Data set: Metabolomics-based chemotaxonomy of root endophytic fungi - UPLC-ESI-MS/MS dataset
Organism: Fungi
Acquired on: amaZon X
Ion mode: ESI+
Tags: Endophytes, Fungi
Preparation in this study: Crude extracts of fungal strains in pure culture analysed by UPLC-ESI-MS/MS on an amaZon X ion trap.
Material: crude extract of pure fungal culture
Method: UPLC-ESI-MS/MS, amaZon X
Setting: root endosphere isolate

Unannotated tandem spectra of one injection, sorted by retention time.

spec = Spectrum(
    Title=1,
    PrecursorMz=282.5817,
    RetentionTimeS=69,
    peak_mz=[265.174, 247.254, 149.174, 263.107, 177.161, 266.257, 191.102, 205.107, 109.088, 163.189, 263.264, 135.117, 264.021, 123.126, 248.231, 121.059, 245.147, 220.997, 156.097, 137.127, 122.084, 249.049, 150.959, 129.027, 237.209, 263.772, 179.079, 171.176],
    intensity=[10000, 6348, 4097, 4067, 3403, 3306, 2793, 2593, 2277, 2145, 2108, 1949, 1879, 1836, 1769, 1727, 1643, 1616, 1392, 1349, 1259, 1154, 1089, 1033, 1001, 986, 967, 964]
)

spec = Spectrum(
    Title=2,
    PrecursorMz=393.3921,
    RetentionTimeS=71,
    peak_mz=[268.081, 375.248, 335.078, 269.082, 376.236, 264.942, 370.202, 213.066, 371.255, 374.927, 370.688, 377.154, 134.070, 295.209, 291.117, 379.317, 374.297, 312.241, 378.265, 251.174, 209.209, 240.991, 319.157, 283.159, 145.115, 268.244, 334.031, 253.088],
    intensity=[10000, 5752, 5190, 4128, 3828, 2576, 2437, 2207, 2133, 2076, 2001, 1910, 1908, 1831, 1818, 1757, 1725, 1654, 1597, 1543, 1525, 1522, 1406, 1375, 1323, 1296, 1246, 1245]
)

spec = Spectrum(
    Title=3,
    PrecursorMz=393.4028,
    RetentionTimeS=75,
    peak_mz=[268.151, 376.301, 375.249, 269.128, 335.239, 134.082, 377.230, 150.053, 267.172, 199.107, 252.167, 356.941, 321.398, 350.152, 376.077, 336.218, 374.025, 352.020, 371.376, 149.066, 305.188, 332.959, 361.148, 185.147, 380.139, 240.089, 309.175, 363.991],
    intensity=[10000, 6689, 6201, 5049, 4824, 2441, 2035, 1747, 1730, 1626, 1625, 1464, 1400, 1375, 1338, 1304, 1282, 1271, 1260, 1235, 1235, 1235, 1229, 1211, 1175, 1149, 1092, 1063]
)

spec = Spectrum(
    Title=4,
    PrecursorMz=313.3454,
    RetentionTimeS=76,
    peak_mz=[296.183, 295.059, 257.143, 113.032, 296.990, 254.022, 252.023, 276.996, 213.212, 270.897, 310.991, 226.022, 283.898, 295.246, 225.165, 292.211, 294.207, 268.303, 132.928, 279.212, 253.202, 284.164, 153.116, 251.178, 188.146, 243.100, 191.116, 137.053],
    intensity=[10000, 8979, 8442, 7734, 7676, 6602, 5986, 5425, 5312, 5103, 5034, 4453, 4282, 3853, 3845, 3589, 3523, 3298, 3145, 3115, 3040, 2903, 2842, 2786, 2778, 2756, 2747, 2343]
)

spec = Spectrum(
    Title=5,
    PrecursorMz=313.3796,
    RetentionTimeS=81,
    peak_mz=[252.950, 271.172, 243.016, 297.041, 277.177, 310.992, 266.928, 296.022, 109.119, 268.057, 286.209, 284.178, 257.261, 269.975, 121.087, 253.088, 294.128, 137.139, 147.051, 111.116, 230.991, 296.311, 298.276, 202.928, 217.271, 308.865, 295.129, 183.091],
    intensity=[10000, 8691, 8174, 7764, 7432, 7349, 7231, 7061, 6938, 6934, 6812, 6582, 6372, 5928, 5576, 5078, 4976, 4385, 4253, 4238, 4229, 4158, 4158, 4109, 3718, 3577, 3359, 3186]
)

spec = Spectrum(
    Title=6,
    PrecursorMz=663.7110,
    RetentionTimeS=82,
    peak_mz=[607.327, 551.283, 552.291, 608.324, 495.254, 617.233, 607.850, 496.207, 334.160, 647.230, 550.176, 553.274, 398.991, 600.491, 623.618, 549.226, 647.498, 617.863, 557.159, 659.305, 594.553, 211.084, 569.991, 410.960, 381.117, 599.430, 356.147, 629.623],
    intensity=[10000, 6787, 4941, 2065, 2042, 1454, 1227, 1153, 1094, 878, 764, 626, 623, 558, 500, 462, 461, 460, 454, 433, 430, 420, 416, 393, 367, 340, 337, 329]
)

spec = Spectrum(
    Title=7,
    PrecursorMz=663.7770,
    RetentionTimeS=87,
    peak_mz=[607.317, 551.288, 552.295, 608.310, 495.274, 496.249, 646.503, 644.812, 497.267, 282.024, 615.832, 607.726, 528.086, 617.841, 641.991, 619.648, 335.081, 564.897, 338.054, 601.973, 553.252, 618.976, 633.277, 638.536, 616.716, 626.964, 229.841, 336.132],
    intensity=[10000, 9868, 4875, 4004, 3396, 1687, 1287, 1249, 1194, 1070, 1057, 991, 901, 880, 859, 839, 825, 818, 773, 770, 765, 703, 698, 684, 678, 676, 620, 603]
)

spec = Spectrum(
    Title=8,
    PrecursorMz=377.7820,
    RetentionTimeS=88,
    peak_mz=[251.135, 171.048, 253.154, 295.233, 309.284, 359.174, 145.110, 159.061, 195.025, 157.060, 293.198, 185.190, 279.090, 319.106, 197.012, 283.198, 252.177, 375.990, 144.061, 361.130, 249.080, 307.192, 173.051, 170.084, 334.147, 362.266, 209.105, 195.929],
    intensity=[10000, 6899, 5728, 3679, 3162, 2861, 2666, 2505, 2462, 2455, 2233, 2180, 2079, 1700, 1602, 1567, 1520, 1447, 1440, 1431, 1366, 1261, 1246, 1217, 1183, 1122, 1121, 1022]
)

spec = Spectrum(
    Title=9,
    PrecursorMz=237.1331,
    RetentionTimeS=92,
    peak_mz=[173.062, 177.030, 218.086, 164.908, 195.046, 206.859, 207.078, 219.093, 131.059, 211.802, 109.053, 194.087, 137.178, 165.136, 176.084, 217.112, 203.178, 146.084, 177.993, 221.926, 131.949, 215.794, 175.083, 133.079, 193.896],
    intensity=[10000, 7896, 6128, 5972, 5620, 4810, 1644, 1619, 1130, 1130, 1116, 953, 895, 732, 636, 521, 511, 487, 417, 408, 396, 314, 305, 256, 221]
)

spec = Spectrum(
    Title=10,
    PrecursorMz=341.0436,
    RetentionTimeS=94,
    peak_mz=[322.210, 309.003, 282.244, 335.018, 322.848, 280.115, 226.955, 321.005, 279.087, 178.954, 323.238, 304.184, 311.151, 318.022, 111.053, 136.053, 163.027, 147.085, 171.084, 266.241, 279.741, 294.816, 251.117, 246.991, 280.838, 149.155, 304.340, 297.119],
    intensity=[10000, 7251, 6870, 5664, 5352, 4568, 3589, 3181, 3179, 2998, 2722, 2678, 2422, 2401, 2183, 2180, 2169, 2080, 2057, 1885, 1749, 1560, 1549, 1478, 1473, 1427, 1422, 1399]
)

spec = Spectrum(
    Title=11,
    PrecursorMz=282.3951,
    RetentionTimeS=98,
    peak_mz=[247.227, 265.164, 263.226, 111.106, 248.176, 135.071, 163.068, 266.171, 123.049, 142.053, 149.092, 264.053, 259.781, 205.213, 184.933, 109.090, 147.054, 174.897, 121.133, 137.100, 245.028, 151.146, 264.246, 249.023, 194.932, 139.060, 105.084, 197.053],
    intensity=[10000, 9912, 5264, 3079, 2634, 2236, 2205, 1854, 1708, 1349, 1343, 1259, 1208, 1113, 1097, 1060, 1017, 882, 848, 845, 818, 814, 802, 779, 776, 710, 700, 680]
)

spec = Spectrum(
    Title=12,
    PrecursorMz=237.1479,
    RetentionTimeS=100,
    peak_mz=[165.171, 194.993, 207.051, 218.088, 219.049, 177.048, 172.988, 163.046, 158.959, 189.106, 209.116, 151.072, 217.022, 191.118, 173.161, 118.022, 175.084, 194.052, 161.020, 109.051, 132.052, 178.179, 202.986, 217.831],
    intensity=[10000, 8560, 7808, 6270, 6167, 6143, 4456, 3062, 2659, 2443, 1575, 1483, 1461, 1460, 1348, 1150, 1033, 929, 783, 581, 556, 363, 356, 285]
)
